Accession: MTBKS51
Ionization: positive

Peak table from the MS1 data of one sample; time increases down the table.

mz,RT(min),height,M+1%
690.534,17.50,4.7e1,-
363.299,17.50,3.8e1,-
521.464,17.50,1.2e2,-
607.571,17.50,1.1e2,-
742.611,17.50,8.8e1,-
749.542,17.50,6.1e1,-
431.330,17.50,6.1e1,-
740.645,17.50,5.7e1,-
498.498,17.50,5.5e1,-
611.633,17.50,4.7e1,-
542.551,17.50,3.3e1,-
561.503,17.51,1.1e2,-
509.472,17.51,1.0e2,-
613.512,17.51,9.7e1,-
619.587,17.51,8.3e1,-
668.575,17.51,7.1e1,-
669.565,17.51,7.0e1,-
747.580,17.51,6.0e1,-
385.293,17.51,5.3e1,-
674.516,17.51,5.3e1,-
402.288,17.51,5.2e1,-
354.285,17.51,5.0e1,-
702.222,17.51,4.7e1,-
691.694,17.51,4.0e1,-
904.723,17.51,3.9e1,-
355.294,17.51,3.4e1,-
712.624,17.52,9.4e1,-
502.421,17.52,7.9e1,-
704.698,17.52,6.3e1,-
322.296,17.52,5.0e1,-
368.305,17.52,4.7e1,-
570.595,17.52,4.3e1,-
546.485,17.53,1.2e2,-
616.472,17.53,9.5e1,-
705.522,17.53,8.8e1,-
589.541,17.53,8.6e1,-
453.409,17.53,8.1e1,-
395.331,17.53,5.9e1,-
582.475,17.53,5.6e1,-
758.596,17.53,4.9e1,-
665.673,17.53,4.5e1,-
702.697,17.53,4.2e1,-
259.148,17.53,3.7e1,-
654.569,17.54,1.2e2,-
560.496,17.54,1.2e2,-
567.524,17.54,1.2e2,-
599.509,17.54,1.0e2,-
397.343,17.54,8.1e1,-
421.350,17.54,7.6e1,-
639.527,17.54,7.1e1,-
541.553,17.54,4.6e1,-
675.656,17.54,4.5e1,-
698.603,17.55,1.2e2,-
549.507,17.55,1.2e2,-
644.608,17.55,1.0e2,-
703.545,17.55,9.4e1,-
611.525,17.55,7.7e1,-
555.548,17.55,4.8e1,-
762.587,17.55,3.9e1,-
479.430,17.55,1.0e2,-
512.515,17.55,7.0e1,-
658.620,17.55,6.7e1,-
788.602,17.55,4.8e1,-
639.660,17.55,3.6e1,-
716.708,17.55,3.4e1,-
621.600,17.56,9.7e1,-
407.329,17.56,9.3e1,-
467.421,17.56,8.1e1,-
568.581,17.56,7.9e1,-
394.344,17.56,6.4e1,-
525.411,17.56,6.1e1,-
625.627,17.56,5.3e1,-
745.588,17.56,4.9e1,-
336.298,17.56,4.4e1,-
349.292,17.56,3.8e1,-
725.644,17.56,3.3e1,-
694.709,17.56,3.2e1,-
493.437,17.57,1.2e2,-
473.374,17.57,1.0e2,-
491.432,17.57,1.0e2,-
662.654,17.57,9.9e1,-
610.629,17.57,9.1e1,-
626.564,17.57,9.0e1,-
490.423,17.57,8.8e1,-
541.449,17.57,7.6e1,-
575.523,17.57,7.6e1,-
444.347,17.57,4.1e1,-
112.086,17.57,3.7e1,-
373.237,17.57,3.3e1,-
558.476,17.58,1.2e2,-
464.414,17.58,9.6e1,-
501.400,17.58,8.3e1,-
540.446,17.58,7.8e1,-
746.572,17.58,7.5e1,-
658.630,17.58,7.2e1,-
677.651,17.58,5.8e1,-
500.427,17.58,5.5e1,-
679.681,17.58,3.8e1,-
1147.328,17.58,3.5e1,-
545.474,17.59,1.0e2,-
